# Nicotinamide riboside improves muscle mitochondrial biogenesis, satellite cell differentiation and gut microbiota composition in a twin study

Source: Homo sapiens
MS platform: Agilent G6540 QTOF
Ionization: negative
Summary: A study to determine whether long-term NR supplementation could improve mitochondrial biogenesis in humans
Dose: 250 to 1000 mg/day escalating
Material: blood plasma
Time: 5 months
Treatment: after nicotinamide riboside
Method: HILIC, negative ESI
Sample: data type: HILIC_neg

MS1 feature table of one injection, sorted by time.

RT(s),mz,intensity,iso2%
244,336.992,1.0e3,-
244,505.000,1.3e3,-
244,340.999,1.2e3,-
244,466.998,1.2e3,-
244,547.004,1.2e3,-
244,569.003,1.1e3,-
244,615.000,1.1e3,-
244,444.994,1.1e3,-
244,651.003,1.0e3,-
244,677.005,8.5e2,-
244,282.997,8.1e2,-
245,294.988,1.3e3,-
245,262.993,9.6e2,-
245,719.004,9.4e2,-
245,671.006,9.1e2,-
246,484.998,1.3e3,-
246,386.994,1.1e3,-
246,648.998,1.1e3,-
246,535.002,1.0e3,-
246,560.998,1.0e3,-
246,455.001,1.0e3,-
246,259.001,9.3e2,-
246,493.001,8.7e2,-
246,682.996,1.0e3,-
246,763.007,9.9e2,-
246,558.998,9.4e2,-
246,965.015,8.2e2,-
247,517.002,1.1e3,-
247,553.000,1.0e3,-
247,481.001,9.7e2,-
247,228.992,9.5e2,-
247,430.994,9.5e2,-
247,741.001,8.3e2,-
248,448.998,1.2e3,-
248,414.997,1.2e3,-
248,330.996,1.1e3,-
248,643.005,1.0e3,-
248,627.003,9.9e2,-
248,366.997,9.8e2,-
248,520.996,9.7e2,-
